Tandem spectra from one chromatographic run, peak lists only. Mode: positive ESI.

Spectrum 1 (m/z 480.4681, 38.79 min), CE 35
258.7241:16 283.8300:13 301.2430:38 370.7358:39 394.7910:21 404.1198:21 405.9343:20 417.3365:31 430.9573:20 435.0667:50 439.8100:27 445.3005:21 450.6824:19 461.4528:24 462.9013:100

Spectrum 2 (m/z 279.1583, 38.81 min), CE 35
148.9859:24 166.9892:4 204.8366:100 261.2642:7

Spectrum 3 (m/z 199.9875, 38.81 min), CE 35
158.8806:100

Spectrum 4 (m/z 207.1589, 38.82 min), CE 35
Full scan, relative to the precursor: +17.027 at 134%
89.0019:28 133.0356:52 145.0258:31 150.9555:100 189.0808:6

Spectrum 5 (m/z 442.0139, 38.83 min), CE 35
166.0829:17 229.1467:46 241.2691:61 291.0583:19 295.3255:21 305.8317:19 315.2093:48 333.2853:25 344.1794:11 352.7200:16 368.9865:52 383.0321:25 385.9724:100 396.1503:37 396.8635:15 400.8701:82 403.3015:79 413.7979:28 424.0581:86 425.3569:22

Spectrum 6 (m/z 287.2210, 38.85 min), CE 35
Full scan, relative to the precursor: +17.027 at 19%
110.9878:18 124.8876:15 139.1783:5 160.8839:4 171.0714:10 174.9274:25 177.1022:27 185.1206:5 197.1037:8 199.1632:15 212.8252:7 214.2020:5 222.9016:9 224.9293:54 227.2471:13 231.1693:13 241.1923:8 241.9081:13 243.1498:18 259.1299:8 269.1669:100 270.2796:13

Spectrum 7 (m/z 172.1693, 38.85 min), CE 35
88.8746:48 89.9613:26 102.0572:19 115.9004:100 120.9616:6 125.9850:26 143.8620:7 145.1656:5 148.9334:14 154.0006:66 155.2000:9

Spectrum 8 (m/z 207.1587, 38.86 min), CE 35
88.9293:18 133.0466:50 145.0794:29 151.0936:100 189.1222:7

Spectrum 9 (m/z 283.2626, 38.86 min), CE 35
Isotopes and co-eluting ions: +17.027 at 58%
80.9817:5 92.8738:5 95.0879:18 97.0501:6 106.8799:5 108.9446:14 121.0202:9 122.9883:8 135.0853:19 136.9279:5 149.1565:10 155.1588:7 163.0483:9 177.1609:9 190.8758:5 213.1024:7 247.1807:44 265.2978:100

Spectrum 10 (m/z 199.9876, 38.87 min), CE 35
158.8332:100

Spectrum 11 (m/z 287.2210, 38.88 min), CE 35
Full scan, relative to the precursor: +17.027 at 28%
108.9900:7 111.0626:10 125.0818:21 169.1535:11 174.9983:38 175.8814:7 177.0051:13 179.0132:6 183.0195:6 187.0354:11 189.0687:14 213.0543:7 223.0219:14 225.0318:48 226.8417:12 229.2113:11 240.9884:21 242.2820:16 243.0361:13 246.0402:14 269.1335:100 269.9546:16

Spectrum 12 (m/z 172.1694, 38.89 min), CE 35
59.9073:6 71.9133:4 87.9623:6 88.9709:10 89.9739:6 115.9321:26 126.0553:5 130.9995:100 148.9494:4 154.1644:21 155.0692:5

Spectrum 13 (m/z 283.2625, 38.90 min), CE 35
95.0271:13 97.0590:5 107.1327:6 109.0471:18 121.1111:11 122.9003:9 135.0642:20 149.0634:22 155.0484:6 163.1274:9 181.1232:5 182.9128:5 191.1932:6 241.1732:6 247.2932:54 265.1706:100 266.8194:5

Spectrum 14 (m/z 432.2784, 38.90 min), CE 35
415.1973:100

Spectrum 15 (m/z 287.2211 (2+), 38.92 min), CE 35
124.9043:22 161.0438:14 163.0374:12 174.9426:97 177.1519:53 199.0439:19 202.9724:16 211.1998:10 212.8649:16 214.1448:9 217.3570:12 223.2049:13 224.9239:31 229.1861:11 241.0187:45 245.0050:15 246.0644:22 251.1022:24 255.0137:16 266.5618:11 269.1240:100 270.1067:19

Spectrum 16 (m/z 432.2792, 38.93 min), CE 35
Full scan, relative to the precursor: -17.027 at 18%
415.2041:100

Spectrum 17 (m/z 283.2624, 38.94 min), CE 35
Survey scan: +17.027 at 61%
80.9978:5 94.9163:25 97.0982:5 107.0650:4 109.0915:16 121.0498:9 122.8628:12 135.0651:23 149.0722:13 151.1723:11 163.1039:8 165.0440:7 177.0996:10 185.1865:11 191.1780:9 237.0698:8 239.2256:5 241.2278:8 247.2368:56 265.2584:100 266.0629:6 267.0357:12

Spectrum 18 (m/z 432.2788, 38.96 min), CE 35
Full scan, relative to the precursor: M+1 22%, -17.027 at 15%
415.1290:100

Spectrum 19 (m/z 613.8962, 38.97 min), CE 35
177.9993:26 298.2590:24 338.2589:13 357.0045:54 469.5162:39 481.4804:21 537.8834:16 538.7712:74 555.8876:100 559.6450:31 562.7153:57 567.0795:36 583.0626:54 585.8477:64

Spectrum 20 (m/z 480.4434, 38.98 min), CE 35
252.0992:17 359.3037:31 361.0702:28 389.1625:29 392.1872:20 398.8618:34 409.8590:24 439.1447:14 461.3616:63 462.0211:35 462.8755:100

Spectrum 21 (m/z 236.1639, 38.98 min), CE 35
151.0497:9 165.9968:100

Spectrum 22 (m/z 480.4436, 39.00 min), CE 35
248.0628:30 333.2228:31 338.0048:30 430.9505:71 438.9445:100 444.1297:36 445.9330:39 461.4922:54 465.0023:48 477.8251:77

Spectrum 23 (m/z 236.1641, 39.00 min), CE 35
151.0470:9 166.0886:100

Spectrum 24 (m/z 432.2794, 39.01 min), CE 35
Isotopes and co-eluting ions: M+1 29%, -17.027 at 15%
416.1780:100

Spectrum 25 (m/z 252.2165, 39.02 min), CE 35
207.0421:100 210.9332:33 228.9775:7 234.1210:12 235.0937:5

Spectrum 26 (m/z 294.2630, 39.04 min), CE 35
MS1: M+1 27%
249.1137:100 276.1141:10

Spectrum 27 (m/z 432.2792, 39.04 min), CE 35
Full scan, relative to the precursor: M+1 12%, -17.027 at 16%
415.7571:26 416.3905:100

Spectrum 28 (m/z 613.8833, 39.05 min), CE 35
269.1599:23 359.3009:100 399.2977:70 481.3885:31 533.4621:23 550.7213:15 556.7220:41 563.9982:77 567.0286:58 567.9515:60 573.1809:35 578.0414:29 595.2644:47 596.1804:38

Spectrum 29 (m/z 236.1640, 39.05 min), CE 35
151.0355:7 166.0085:100 221.0137:4

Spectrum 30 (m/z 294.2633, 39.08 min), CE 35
249.0139:100 275.9711:7

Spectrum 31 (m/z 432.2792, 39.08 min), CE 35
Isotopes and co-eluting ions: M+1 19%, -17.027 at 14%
416.2622:100

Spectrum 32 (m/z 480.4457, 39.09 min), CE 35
352.9232:38 433.8194:16 435.7174:16 439.0677:100 439.8665:11 448.0469:15 463.1480:62 478.7409:8

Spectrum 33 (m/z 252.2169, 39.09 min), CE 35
150.9975:5 207.1150:100 210.9652:18 228.9243:7 234.0908:14 235.0995:6

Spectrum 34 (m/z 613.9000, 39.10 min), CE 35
305.2861:26 515.3527:10 522.0297:9 567.1467:10 572.7120:29 587.7852:12 596.0262:19 597.6925:12 602.7230:100

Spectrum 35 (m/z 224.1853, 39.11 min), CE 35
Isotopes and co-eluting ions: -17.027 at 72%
178.0041:4 182.9706:72 200.8069:7 206.1065:7 207.0459:100 208.0968:6

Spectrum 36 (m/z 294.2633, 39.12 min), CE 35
249.0243:100 276.1027:6

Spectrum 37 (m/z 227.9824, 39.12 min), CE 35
186.8314:100 210.0756:12

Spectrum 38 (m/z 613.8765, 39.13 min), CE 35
216.1745:96 281.2958:26 282.0138:32 283.1414:32 399.2909:96 472.9583:14 481.4520:48 538.7053:30 549.9110:36 568.0104:50 570.5485:33 577.7820:87 582.3560:28 595.3994:100

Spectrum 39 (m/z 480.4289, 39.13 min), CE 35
168.9139:23 249.7818:15 266.1858:31 338.0181:13 345.1454:41 371.0822:9 383.3523:13 408.3226:64 418.8812:20 427.3053:12 434.4099:36 438.8278:31 463.0826:100 465.9866:28

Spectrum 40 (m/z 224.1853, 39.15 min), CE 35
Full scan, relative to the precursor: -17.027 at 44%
182.9284:67 207.0611:100 208.0164:6

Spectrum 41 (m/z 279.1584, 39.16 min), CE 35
149.0522:27 167.0082:11 204.7578:100 221.0964:6 261.2197:10

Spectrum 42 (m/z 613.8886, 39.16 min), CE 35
197.9051:24 399.1738:100 481.3593:42 499.4418:42 547.8568:62 576.1461:45 595.0867:56

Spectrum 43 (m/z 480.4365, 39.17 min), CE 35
191.8416:19 242.2130:35 308.2486:29 322.1649:37 322.9264:75 326.6837:43 367.8105:21 377.1812:29 417.0771:17 421.8785:47 437.0539:70 439.9861:61 442.9307:100 461.8048:35

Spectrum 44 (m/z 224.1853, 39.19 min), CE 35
182.8882:77 200.7882:6 206.2263:8 207.0950:100 208.1201:8

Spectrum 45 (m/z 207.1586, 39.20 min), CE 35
89.0115:23 133.0522:57 145.0523:32 151.0831:100 189.0802:10

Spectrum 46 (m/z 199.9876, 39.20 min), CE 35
158.8265:100

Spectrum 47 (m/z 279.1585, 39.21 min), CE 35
149.0365:32 167.0291:6 204.8145:100 243.0699:4 261.1339:11

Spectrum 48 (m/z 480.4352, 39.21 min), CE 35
209.0364:17 243.1590:42 318.0999:30 318.8065:36 342.0917:19 382.6574:46 396.3120:21 417.0456:37 433.8869:76 436.7129:22 439.8177:68 452.9101:44 457.1479:19 462.8695:100

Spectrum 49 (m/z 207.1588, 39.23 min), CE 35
89.0299:18 133.0485:54 145.0502:28 151.0653:100 189.0048:8

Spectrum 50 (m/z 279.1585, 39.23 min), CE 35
148.9722:29 166.9574:10 204.8552:100 261.2535:8

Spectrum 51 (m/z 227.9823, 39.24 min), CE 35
186.9279:100 209.0398:5 210.0789:7

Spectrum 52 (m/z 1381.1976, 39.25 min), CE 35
1326.8777:100

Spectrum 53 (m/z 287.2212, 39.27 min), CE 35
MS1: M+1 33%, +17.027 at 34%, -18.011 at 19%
138.8521:8 149.1104:11 160.9275:11 163.0759:6 168.9467:7 171.2043:10 174.9321:22 177.1259:10 187.0598:8 189.1299:7 199.1352:10 199.8734:13 207.0265:6 209.0149:8 213.1890:13 222.8255:18 224.9517:46 227.1533:8 241.2780:18 246.0804:8 258.8948:10 269.1154:100

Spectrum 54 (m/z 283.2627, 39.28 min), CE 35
80.8862:6 94.9401:16 97.0034:5 107.0279:5 109.0547:16 121.0752:6 123.1469:7 135.1138:21 149.0392:13 151.0919:9 163.1536:5 165.1620:8 177.1208:4 213.1830:9 227.1777:4 237.0967:6 241.1172:7 242.0977:7 247.2289:49 265.1595:100 267.2152:4 268.1758:5

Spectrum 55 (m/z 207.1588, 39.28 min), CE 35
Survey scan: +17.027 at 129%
89.0188:24 133.0352:53 145.0801:34 151.0417:100 165.9909:5 189.1825:8

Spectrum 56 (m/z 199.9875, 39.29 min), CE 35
158.8661:100

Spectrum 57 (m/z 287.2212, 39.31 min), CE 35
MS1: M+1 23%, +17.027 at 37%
111.1350:16 147.0781:9 157.0540:16 161.0205:13 174.9231:43 177.1347:44 183.1443:9 185.1083:11 186.8565:16 189.0807:15 199.0713:52 217.2023:16 224.9933:66 227.0818:10 229.1613:27 241.1468:35 245.1557:17 246.0382:16 251.0932:16 269.0279:100 270.0787:50 271.8479:10

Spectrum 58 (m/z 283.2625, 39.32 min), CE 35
94.9752:21 97.1251:7 107.0688:7 109.0021:12 121.0238:10 123.0224:5 135.1366:15 137.1321:5 149.1060:16 151.1571:6 165.1294:4 191.1907:8 213.1852:5 239.0377:4 241.2923:10 247.2606:44 265.1282:100 266.1435:6 267.0793:5

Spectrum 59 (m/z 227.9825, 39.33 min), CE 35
186.9368:100 209.0890:7 210.1173:7

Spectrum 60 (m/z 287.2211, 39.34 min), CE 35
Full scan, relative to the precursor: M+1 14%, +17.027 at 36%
103.0285:7 111.0639:7 124.9403:14 149.1925:7 149.9144:5 163.1592:11 165.1144:5 167.9242:6 174.9890:32 176.9278:14 187.0993:9 199.1562:7 222.9526:37 224.2058:9 224.9440:19 231.0745:13 241.1262:21 244.1251:5 245.8799:34 256.9621:5 269.1439:100 270.1303:17

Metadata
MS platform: LTQ-FT (Thermo Fisher Scientific)
This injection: a blank or control run
Project: LC-MS analysis of parsley
Repository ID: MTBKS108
